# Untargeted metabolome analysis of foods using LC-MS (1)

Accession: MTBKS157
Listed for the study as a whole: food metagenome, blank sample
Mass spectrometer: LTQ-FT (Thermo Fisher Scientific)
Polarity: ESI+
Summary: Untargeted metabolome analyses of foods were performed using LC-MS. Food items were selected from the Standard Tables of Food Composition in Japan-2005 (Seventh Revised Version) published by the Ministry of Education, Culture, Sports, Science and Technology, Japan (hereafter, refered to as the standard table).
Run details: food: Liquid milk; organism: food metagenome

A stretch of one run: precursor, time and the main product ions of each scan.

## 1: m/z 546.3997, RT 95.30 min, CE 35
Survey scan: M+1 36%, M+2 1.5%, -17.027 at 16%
SHORT (<15%) | 335.133, 403.226, 528.806
TALL (>50%) | 529.409

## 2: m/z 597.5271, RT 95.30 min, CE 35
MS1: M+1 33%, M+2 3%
SHORT (<15%) | 199.064, 293.351, 301.311, 374.874, 389.462, 420.891, 520.907, 525.138, 541.400
MEDIUM (15-50%) | 351.318, 369.429
TALL (>50%) | 523.606, 579.257

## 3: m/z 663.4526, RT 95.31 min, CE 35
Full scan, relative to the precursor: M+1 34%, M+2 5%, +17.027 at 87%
SHORT (<15%) | 495.316
MEDIUM (15-50%) | 551.404
TALL (>50%) | 607.300

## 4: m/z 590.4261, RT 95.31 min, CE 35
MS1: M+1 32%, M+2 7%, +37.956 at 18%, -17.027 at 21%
SHORT (<15%) | 265.120, 291.194, 420.661, 447.217, 466.821, 572.432
TALL (>50%) | 573.390

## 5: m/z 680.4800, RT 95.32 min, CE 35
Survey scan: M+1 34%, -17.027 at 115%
SHORT (<15%) | 269.103, 296.917, 335.107, 381.442, 413.395, 416.368, 489.109, 591.378, 608.918, 645.104, 660.083
MEDIUM (15-50%) | 384.334, 662.148
TALL (>50%) | 663.291

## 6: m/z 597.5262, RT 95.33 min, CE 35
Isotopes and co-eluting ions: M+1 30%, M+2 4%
SHORT (<15%) | 219.036, 226.896, 296.365, 311.045, 415.190, 427.435, 541.403, 544.306, 580.522
MEDIUM (15-50%) | 351.278, 368.929, 540.791, 579.281
TALL (>50%) | 523.567

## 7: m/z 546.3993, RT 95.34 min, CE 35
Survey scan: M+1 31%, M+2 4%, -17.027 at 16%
SHORT (<15%) | 335.286
TALL (>50%) | 529.334

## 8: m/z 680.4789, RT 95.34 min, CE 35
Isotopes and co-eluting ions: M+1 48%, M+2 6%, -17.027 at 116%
SHORT (<15%) | 536.509, 571.258
MEDIUM (15-50%) | 470.511, 500.535, 619.387, 620.409, 621.309, 663.258
TALL (>50%) | 662.248

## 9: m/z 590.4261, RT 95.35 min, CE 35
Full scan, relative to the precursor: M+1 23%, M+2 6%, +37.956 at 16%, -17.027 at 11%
SHORT (<15%) | 255.138, 291.322, 358.888, 379.112, 447.107, 485.416, 529.208, 554.361
TALL (>50%) | 573.350

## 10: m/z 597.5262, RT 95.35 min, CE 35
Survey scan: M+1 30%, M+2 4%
SHORT (<15%) | 201.221, 535.548, 563.443
MEDIUM (15-50%) | 352.346, 369.340, 370.420, 389.019, 486.521, 541.027, 542.309, 566.411, 567.299
TALL (>50%) | 523.548, 524.613

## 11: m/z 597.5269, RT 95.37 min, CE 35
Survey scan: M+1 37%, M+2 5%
SHORT (<15%) | 309.009, 310.844, 321.079, 331.330, 505.399, 517.559, 519.125, 566.196
MEDIUM (15-50%) | 351.287, 371.239, 541.069, 579.365
TALL (>50%) | 369.262, 523.567

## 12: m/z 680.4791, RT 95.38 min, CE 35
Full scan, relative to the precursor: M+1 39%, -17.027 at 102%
SHORT (<15%) | 321.042, 387.094, 425.401, 451.365, 523.101, 538.159, 608.277, 618.229
MEDIUM (15-50%) | 264.219, 336.936, 621.368, 649.515, 663.309
TALL (>50%) | 662.551

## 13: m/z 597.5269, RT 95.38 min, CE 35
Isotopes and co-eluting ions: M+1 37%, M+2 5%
MEDIUM (15-50%) | 211.069, 389.071, 405.661, 435.324, 463.394, 541.376
TALL (>50%) | 262.127, 317.027, 369.350, 416.293, 523.694, 524.714, 531.647, 581.454

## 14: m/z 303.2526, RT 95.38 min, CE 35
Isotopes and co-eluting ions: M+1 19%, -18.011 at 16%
TALL (>50%) | 286.308

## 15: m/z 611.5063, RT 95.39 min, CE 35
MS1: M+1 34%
SHORT (<15%) | 179.062, 267.881, 281.303, 291.116, 308.876, 354.986, 419.077, 490.009, 494.854, 495.474, 567.158, 576.382
MEDIUM (15-50%) | 356.229
TALL (>50%) | 327.357

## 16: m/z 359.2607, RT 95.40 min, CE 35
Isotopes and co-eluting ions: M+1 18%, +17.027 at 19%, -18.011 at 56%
SHORT (<15%) | 155.102, 233.248, 247.145, 265.319, 315.260, 323.373
MEDIUM (15-50%) | 251.244
TALL (>50%) | 341.241

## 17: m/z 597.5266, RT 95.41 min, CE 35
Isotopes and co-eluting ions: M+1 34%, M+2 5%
SHORT (<15%) | 311.211, 328.967, 497.131, 552.103, 561.081, 566.606, 567.455
MEDIUM (15-50%) | 351.293, 541.110, 542.337, 580.532
TALL (>50%) | 369.264, 523.618, 524.437

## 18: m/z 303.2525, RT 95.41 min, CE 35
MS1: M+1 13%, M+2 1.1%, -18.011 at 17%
TALL (>50%) | 286.312

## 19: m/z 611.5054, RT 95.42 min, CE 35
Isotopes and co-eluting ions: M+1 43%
SHORT (<15%) | 213.062, 222.236, 268.074, 281.088, 309.281, 383.356, 401.098, 507.401, 519.845, 593.704
MEDIUM (15-50%) | 355.219, 356.155, 513.214
TALL (>50%) | 327.297

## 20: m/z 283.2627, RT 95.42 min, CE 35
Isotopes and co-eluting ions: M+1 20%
SHORT (<15%) | 80.998, 97.028, 98.909, 106.934, 110.970, 136.951, 193.200, 249.229
MEDIUM (15-50%) | 94.963, 109.016, 123.035, 267.173
TALL (>50%) | 211.031, 229.118

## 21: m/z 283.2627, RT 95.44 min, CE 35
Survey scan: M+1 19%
SHORT (<15%) | 94.942, 135.065, 149.104, 163.105, 165.006, 167.110, 177.164, 181.142, 191.185, 199.056, 213.074, 227.055
TALL (>50%) | 247.262, 265.161

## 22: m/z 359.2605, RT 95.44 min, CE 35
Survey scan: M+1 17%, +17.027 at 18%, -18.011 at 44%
SHORT (<15%) | 135.001, 173.112, 247.143, 253.317, 289.198, 350.855
MEDIUM (15-50%) | 251.245, 265.189
TALL (>50%) | 341.319

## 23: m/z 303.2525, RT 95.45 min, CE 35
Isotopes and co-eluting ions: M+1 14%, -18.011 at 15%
TALL (>50%) | 286.274

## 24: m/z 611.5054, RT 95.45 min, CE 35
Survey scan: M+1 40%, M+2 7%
SHORT (<15%) | 281.164, 286.189, 310.264, 512.878, 535.475, 537.579, 551.264, 593.136, 593.787
MEDIUM (15-50%) | 309.249, 355.255, 356.219, 495.580
TALL (>50%) | 327.260

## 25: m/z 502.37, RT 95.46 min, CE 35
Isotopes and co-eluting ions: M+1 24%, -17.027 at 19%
SHORT (<15%) | 359.378
TALL (>50%) | 485.246

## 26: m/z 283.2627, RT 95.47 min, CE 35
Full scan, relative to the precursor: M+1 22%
SHORT (<15%) | 121.012, 123.028, 135.147, 137.100, 143.065, 163.019, 165.115, 171.094, 185.095, 199.124, 213.119, 225.123
MEDIUM (15-50%) | 247.260
TALL (>50%) | 265.180

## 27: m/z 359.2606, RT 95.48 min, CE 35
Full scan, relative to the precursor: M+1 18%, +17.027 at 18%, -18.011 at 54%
SHORT (<15%) | 135.067, 233.214, 295.314, 296.290, 315.213
MEDIUM (15-50%) | 251.294
TALL (>50%) | 341.289

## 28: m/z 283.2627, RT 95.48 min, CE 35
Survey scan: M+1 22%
SHORT (<15%) | 81.073, 96.955, 103.102, 110.972, 125.062, 151.122, 193.208, 267.091
MEDIUM (15-50%) | 94.885, 108.983, 122.952, 137.025
TALL (>50%) | 211.027, 229.140

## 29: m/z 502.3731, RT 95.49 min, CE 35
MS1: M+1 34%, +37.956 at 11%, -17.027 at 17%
SHORT (<15%) | 359.176
MEDIUM (15-50%) | 484.800
TALL (>50%) | 485.403

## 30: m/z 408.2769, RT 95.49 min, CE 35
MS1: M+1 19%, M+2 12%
SHORT (<15%) | 121.097, 173.052, 209.004, 229.125, 257.033, 354.745, 355.420, 367.244
MEDIUM (15-50%) | 236.136, 265.295, 339.061, 341.063
TALL (>50%) | 359.176, 390.293

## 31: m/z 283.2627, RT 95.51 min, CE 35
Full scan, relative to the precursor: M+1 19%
SHORT (<15%) | 121.072, 149.108, 151.092, 156.940, 163.034, 165.108, 170.966, 199.003, 213.104, 225.112, 239.300, 241.096
MEDIUM (15-50%) | 247.258
TALL (>50%) | 265.197

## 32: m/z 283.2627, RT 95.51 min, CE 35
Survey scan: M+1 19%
SHORT (<15%) | 84.997, 102.962, 193.231, 201.144, 249.185
MEDIUM (15-50%) | 94.925, 96.972, 108.961, 110.948, 137.063, 267.046
TALL (>50%) | 123.068, 211.080, 229.194

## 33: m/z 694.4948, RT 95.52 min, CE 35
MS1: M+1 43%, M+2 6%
SHORT (<15%) | 607.372, 662.744
TALL (>50%) | 663.468

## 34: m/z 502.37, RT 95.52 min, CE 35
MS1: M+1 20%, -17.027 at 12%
SHORT (<15%) | 359.243, 484.668
TALL (>50%) | 485.280

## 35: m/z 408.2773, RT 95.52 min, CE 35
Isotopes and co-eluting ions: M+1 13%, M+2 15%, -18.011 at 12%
SHORT (<15%) | 265.266, 269.321, 287.090, 317.966, 339.025, 372.428, 373.416
MEDIUM (15-50%) | 343.154, 366.859, 377.322, 391.100
TALL (>50%) | 358.653, 359.376, 390.087

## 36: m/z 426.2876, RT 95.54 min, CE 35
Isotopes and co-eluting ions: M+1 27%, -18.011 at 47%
SHORT (<15%) | 136.929, 187.813, 231.139, 242.210, 359.128, 377.200, 378.358, 380.465, 391.316, 395.770, 409.272
MEDIUM (15-50%) | 281.261, 314.297
TALL (>50%) | 408.132

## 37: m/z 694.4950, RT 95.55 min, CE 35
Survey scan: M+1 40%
SHORT (<15%) | 607.339
TALL (>50%) | 663.462

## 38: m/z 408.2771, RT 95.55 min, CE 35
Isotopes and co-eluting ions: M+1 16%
SHORT (<15%) | 310.218, 323.367
MEDIUM (15-50%) | 159.134, 267.303
TALL (>50%) | 251.159, 259.255, 340.652, 359.293, 373.299

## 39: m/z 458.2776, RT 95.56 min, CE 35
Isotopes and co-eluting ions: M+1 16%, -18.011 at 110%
SHORT (<15%) | 315.158, 409.267, 426.970, 440.191
TALL (>50%) | 441.197

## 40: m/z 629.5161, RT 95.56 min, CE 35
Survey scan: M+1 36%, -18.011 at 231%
SHORT (<15%) | 206.892, 289.236, 299.228, 304.970, 327.380, 374.397, 569.304, 574.549, 587.645, 593.535
MEDIUM (15-50%) | 465.454, 508.226, 611.254
TALL (>50%) | 612.222

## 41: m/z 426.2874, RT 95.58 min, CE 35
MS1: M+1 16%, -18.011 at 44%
SHORT (<15%) | 270.332, 276.919, 286.275, 340.737, 344.769, 363.027, 373.251, 382.447, 388.260, 391.460
MEDIUM (15-50%) | 281.048, 357.267
TALL (>50%) | 407.742, 408.414

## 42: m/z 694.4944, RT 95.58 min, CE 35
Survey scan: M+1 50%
SHORT (<15%) | 607.433
TALL (>50%) | 663.398

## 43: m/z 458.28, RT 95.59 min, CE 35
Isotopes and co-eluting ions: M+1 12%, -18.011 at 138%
SHORT (<15%) | 197.118, 300.839, 315.347, 422.663, 426.958, 439.364, 440.105
TALL (>50%) | 441.201

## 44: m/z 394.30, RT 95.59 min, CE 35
SHORT (<15%) | 114.860, 363.011
MEDIUM (15-50%) | 191.240, 217.109, 234.010, 302.975, 330.818, 341.290, 345.009, 348.127, 353.161, 359.180, 377.314
TALL (>50%) | 376.344

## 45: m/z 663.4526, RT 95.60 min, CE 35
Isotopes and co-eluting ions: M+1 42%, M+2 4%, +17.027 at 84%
SHORT (<15%) | 495.419, 496.294, 551.205
MEDIUM (15-50%) | 552.343, 607.599
TALL (>50%) | 608.448

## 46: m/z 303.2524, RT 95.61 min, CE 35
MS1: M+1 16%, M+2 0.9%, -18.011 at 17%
TALL (>50%) | 285.259

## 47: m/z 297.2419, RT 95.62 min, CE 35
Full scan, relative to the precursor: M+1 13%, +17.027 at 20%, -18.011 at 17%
SHORT (<15%) | 138.911, 183.159, 197.123, 237.272, 239.149, 243.111, 257.078, 261.208
TALL (>50%) | 279.204

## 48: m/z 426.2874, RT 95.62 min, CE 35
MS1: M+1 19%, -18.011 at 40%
MEDIUM (15-50%) | 138.967, 147.131, 149.174, 187.216, 194.949, 208.850, 221.030, 281.294, 333.254, 359.091, 406.448
TALL (>50%) | 339.305, 390.657, 407.982

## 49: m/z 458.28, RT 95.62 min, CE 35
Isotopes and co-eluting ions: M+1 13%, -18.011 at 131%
SHORT (<15%) | 426.511, 427.346
MEDIUM (15-50%) | 440.445
TALL (>50%) | 441.252

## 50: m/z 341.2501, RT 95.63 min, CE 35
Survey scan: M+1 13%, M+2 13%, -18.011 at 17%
SHORT (<15%) | 103.958, 112.965, 143.141, 149.041, 154.969, 168.790, 172.984, 189.224, 193.149, 197.029, 211.092, 275.148, 287.240
TALL (>50%) | 323.401

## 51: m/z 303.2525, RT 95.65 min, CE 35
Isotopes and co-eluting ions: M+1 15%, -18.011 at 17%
TALL (>50%) | 285.316

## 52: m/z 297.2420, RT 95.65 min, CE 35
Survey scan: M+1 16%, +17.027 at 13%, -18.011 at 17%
SHORT (<15%) | 178.795, 197.007, 203.154, 211.213, 221.188, 237.262, 239.143, 255.003, 256.876
TALL (>50%) | 279.125

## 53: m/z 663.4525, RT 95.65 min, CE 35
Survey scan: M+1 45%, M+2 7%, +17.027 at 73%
SHORT (<15%) | 445.201, 495.382
TALL (>50%) | 551.380, 607.357

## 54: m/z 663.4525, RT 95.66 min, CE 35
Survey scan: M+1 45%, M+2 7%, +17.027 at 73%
SHORT (<15%) | 495.785
MEDIUM (15-50%) | 551.476, 552.449, 607.334
TALL (>50%) | 608.441

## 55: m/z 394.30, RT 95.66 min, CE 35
MEDIUM (15-50%) | 130.905, 136.967, 162.962, 239.890, 281.977, 327.678, 334.222, 349.309, 358.252, 363.197, 376.940
TALL (>50%) | 222.284, 326.690, 376.252

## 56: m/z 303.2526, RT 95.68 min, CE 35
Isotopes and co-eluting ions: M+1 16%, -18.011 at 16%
TALL (>50%) | 285.231

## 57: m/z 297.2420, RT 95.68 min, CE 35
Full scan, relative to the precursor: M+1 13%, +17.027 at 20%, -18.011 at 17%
SHORT (<15%) | 196.933, 221.111, 237.158, 239.214, 261.241
TALL (>50%) | 279.168

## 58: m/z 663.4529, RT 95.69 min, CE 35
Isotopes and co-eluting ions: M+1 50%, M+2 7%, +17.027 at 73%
SHORT (<15%) | 495.344
TALL (>50%) | 551.265, 607.377

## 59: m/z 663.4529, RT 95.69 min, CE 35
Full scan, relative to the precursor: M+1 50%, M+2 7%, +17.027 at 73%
SHORT (<15%) | 496.241
MEDIUM (15-50%) | 551.378, 552.443, 607.410
TALL (>50%) | 608.442

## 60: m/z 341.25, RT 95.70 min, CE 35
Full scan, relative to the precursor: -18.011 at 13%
MEDIUM (15-50%) | 121.025, 134.986, 149.008, 156.824, 159.174, 188.961, 197.133, 229.193, 305.333
TALL (>50%) | 169.012, 173.017, 211.077, 217.171, 247.291

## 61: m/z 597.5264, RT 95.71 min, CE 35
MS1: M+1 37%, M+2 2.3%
SHORT (<15%) | 192.960, 311.207, 351.169, 355.247, 368.685, 515.130, 551.400, 563.303, 580.302, 588.707
MEDIUM (15-50%) | 369.373, 541.081, 579.510
TALL (>50%) | 523.573

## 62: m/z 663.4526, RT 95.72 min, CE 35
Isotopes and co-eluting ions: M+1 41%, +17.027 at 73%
SHORT (<15%) | 495.284
MEDIUM (15-50%) | 551.386
TALL (>50%) | 607.307

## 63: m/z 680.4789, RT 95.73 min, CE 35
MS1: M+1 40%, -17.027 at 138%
SHORT (<15%) | 239.116, 359.136, 470.311, 644.374, 661.693
MEDIUM (15-50%) | 354.418, 426.924, 568.549, 574.503, 617.345, 648.870, 660.230
TALL (>50%) | 662.506, 663.222

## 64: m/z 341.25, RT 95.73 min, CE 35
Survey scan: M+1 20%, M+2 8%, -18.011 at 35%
SHORT (<15%) | 121.076, 135.100, 142.949, 148.923, 159.027, 161.165, 169.014, 173.065, 210.898, 212.194, 247.120, 295.058, 305.358
TALL (>50%) | 323.346

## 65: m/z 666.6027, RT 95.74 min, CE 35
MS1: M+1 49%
MEDIUM (15-50%) | 449.199, 617.118, 619.863, 638.879, 643.358, 648.508, 649.323
TALL (>50%) | 610.695

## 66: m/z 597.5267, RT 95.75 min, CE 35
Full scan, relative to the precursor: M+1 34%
SHORT (<15%) | 175.086, 293.160, 311.181, 313.302, 356.659, 550.916, 559.272, 563.628, 580.464, 595.456
MEDIUM (15-50%) | 351.372, 541.235
TALL (>50%) | 369.417, 523.538

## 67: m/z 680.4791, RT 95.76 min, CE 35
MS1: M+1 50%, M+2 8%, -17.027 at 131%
SHORT (<15%) | 649.913
MEDIUM (15-50%) | 292.945, 373.213, 498.719, 499.803, 517.093, 568.371, 575.576, 630.890, 644.254
TALL (>50%) | 398.470, 633.852, 662.909, 663.618

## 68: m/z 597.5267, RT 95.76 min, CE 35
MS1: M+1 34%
SHORT (<15%) | 327.351, 341.804, 529.273, 581.626
MEDIUM (15-50%) | 267.073, 291.835, 347.268, 351.208, 369.358, 541.207, 566.918, 580.307
TALL (>50%) | 523.756, 524.892

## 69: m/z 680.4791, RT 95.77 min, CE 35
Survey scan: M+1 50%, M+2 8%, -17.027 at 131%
MEDIUM (15-50%) | 252.927, 298.875, 353.083, 399.155, 435.389, 518.929, 571.231, 591.179, 607.163, 621.611, 635.199, 645.581, 664.380
TALL (>50%) | 663.442

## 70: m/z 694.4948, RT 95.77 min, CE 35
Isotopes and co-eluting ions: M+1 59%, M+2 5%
SHORT (<15%) | 608.408, 663.252
TALL (>50%) | 664.477

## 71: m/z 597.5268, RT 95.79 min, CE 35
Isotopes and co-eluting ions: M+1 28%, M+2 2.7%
SHORT (<15%) | 276.094, 293.317, 323.009, 497.239, 507.535, 540.433, 541.311, 548.365, 556.103, 579.128, 580.604
MEDIUM (15-50%) | 351.300, 369.324
TALL (>50%) | 523.616

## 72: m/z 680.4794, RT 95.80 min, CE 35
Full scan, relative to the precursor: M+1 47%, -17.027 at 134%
SHORT (<15%) | 352.231, 622.149, 637.771
MEDIUM (15-50%) | 311.242, 325.979, 459.410, 475.206, 509.068, 540.358, 564.101, 613.901, 636.252
TALL (>50%) | 662.638, 663.458

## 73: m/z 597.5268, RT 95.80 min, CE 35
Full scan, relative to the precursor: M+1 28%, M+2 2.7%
SHORT (<15%) | 311.099, 317.182, 423.332, 510.855
MEDIUM (15-50%) | 327.200, 369.224, 370.448, 537.479, 540.171, 542.438, 567.128
TALL (>50%) | 523.539, 524.508, 580.889

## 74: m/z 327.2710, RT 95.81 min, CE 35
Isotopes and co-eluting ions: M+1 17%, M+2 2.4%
SHORT (<15%) | 128.917, 200.118, 214.097, 227.274, 228.166, 250.169, 268.211, 281.897, 292.082, 311.010
MEDIUM (15-50%) | 279.205, 297.126
TALL (>50%) | 310.184

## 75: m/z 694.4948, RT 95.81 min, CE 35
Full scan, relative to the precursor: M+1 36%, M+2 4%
SHORT (<15%) | 607.356, 608.360, 677.536
MEDIUM (15-50%) | 663.512
TALL (>50%) | 664.389

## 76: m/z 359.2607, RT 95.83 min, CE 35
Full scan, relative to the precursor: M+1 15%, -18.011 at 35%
SHORT (<15%) | 121.017, 233.150, 246.994, 265.244, 315.338, 323.071
MEDIUM (15-50%) | 251.269
TALL (>50%) | 341.295

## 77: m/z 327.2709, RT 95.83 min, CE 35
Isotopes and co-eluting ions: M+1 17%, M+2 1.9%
SHORT (<15%) | 144.026, 151.018, 166.093, 213.117, 214.187, 227.038, 227.982, 249.233, 282.114, 292.334, 311.107
MEDIUM (15-50%) | 279.256, 297.229
TALL (>50%) | 310.259

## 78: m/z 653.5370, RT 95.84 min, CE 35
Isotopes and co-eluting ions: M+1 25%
SHORT (<15%) | 211.242, 373.308, 383.263, 383.899, 401.150, 443.523, 445.333, 471.277, 571.141, 575.940, 594.110, 618.450
MEDIUM (15-50%) | 599.543
TALL (>50%) | 635.513

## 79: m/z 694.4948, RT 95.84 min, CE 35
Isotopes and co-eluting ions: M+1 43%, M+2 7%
SHORT (<15%) | 608.357
TALL (>50%) | 664.355

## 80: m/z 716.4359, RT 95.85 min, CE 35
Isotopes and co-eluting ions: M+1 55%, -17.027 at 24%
SHORT (<15%) | 269.224, 339.094, 372.992, 401.246, 489.262, 507.471, 595.189, 612.637, 655.349, 698.024
TALL (>50%) | 699.282

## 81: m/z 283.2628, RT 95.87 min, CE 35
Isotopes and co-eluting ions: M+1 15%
SHORT (<15%) | 101.019, 115.101, 121.044, 134.907, 154.886, 163.043, 164.994, 185.110, 195.007, 212.988, 225.174
MEDIUM (15-50%) | 199.174, 247.275
TALL (>50%) | 265.241

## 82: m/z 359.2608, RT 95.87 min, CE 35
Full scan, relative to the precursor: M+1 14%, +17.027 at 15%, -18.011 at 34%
SHORT (<15%) | 247.210, 265.193, 323.136
MEDIUM (15-50%) | 251.226
TALL (>50%) | 341.275

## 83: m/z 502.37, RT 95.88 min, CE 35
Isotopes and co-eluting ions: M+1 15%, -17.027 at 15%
SHORT (<15%) | 359.020, 458.428, 471.193
TALL (>50%) | 485.239

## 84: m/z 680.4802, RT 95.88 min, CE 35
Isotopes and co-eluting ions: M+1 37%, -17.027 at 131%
MEDIUM (15-50%) | 179.974, 397.441, 419.256, 524.482, 592.556, 635.422, 637.640, 647.598, 653.747, 667.921
TALL (>50%) | 621.853, 645.358, 663.665, 664.272

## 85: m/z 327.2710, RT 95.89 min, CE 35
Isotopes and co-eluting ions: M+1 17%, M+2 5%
SHORT (<15%) | 141.860, 144.082, 214.184, 227.841, 249.198, 250.258, 311.105
MEDIUM (15-50%) | 279.103, 297.116
TALL (>50%) | 310.161

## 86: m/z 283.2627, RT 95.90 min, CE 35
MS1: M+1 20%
SHORT (<15%) | 108.958, 114.957, 121.061, 143.007, 148.979, 165.139, 171.016, 185.178, 195.177, 199.181, 213.125, 239.112
TALL (>50%) | 247.176, 265.267

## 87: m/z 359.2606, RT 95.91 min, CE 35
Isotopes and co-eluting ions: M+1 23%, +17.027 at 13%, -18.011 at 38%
SHORT (<15%) | 247.260, 265.221, 315.351, 323.251
MEDIUM (15-50%) | 251.190
TALL (>50%) | 341.274

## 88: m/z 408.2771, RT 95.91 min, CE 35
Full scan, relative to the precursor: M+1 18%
SHORT (<15%) | 224.768, 247.100, 249.079, 330.066, 366.948, 376.458, 377.382, 398.931
MEDIUM (15-50%) | 286.873, 313.977, 391.009
TALL (>50%) | 341.367, 358.999, 390.101

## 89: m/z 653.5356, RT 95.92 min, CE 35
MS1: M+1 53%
SHORT (<15%) | 230.956, 383.399, 386.882, 399.289, 429.067, 439.264, 443.412, 532.876, 564.413, 595.544, 617.282, 650.050
MEDIUM (15-50%) | 599.448
TALL (>50%) | 635.691

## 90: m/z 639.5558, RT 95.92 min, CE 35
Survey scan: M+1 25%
MEDIUM (15-50%) | 301.156, 345.413, 376.159, 407.071, 541.808, 560.125, 567.383, 583.518, 621.868, 623.374
TALL (>50%) | 371.277, 388.979, 594.487, 620.964

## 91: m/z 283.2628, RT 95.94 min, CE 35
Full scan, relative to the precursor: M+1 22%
SHORT (<15%) | 120.948, 135.106, 149.093, 156.957, 163.020, 170.961, 199.184, 207.163, 213.117, 225.233, 227.202, 241.046
MEDIUM (15-50%) | 247.294
TALL (>50%) | 265.252
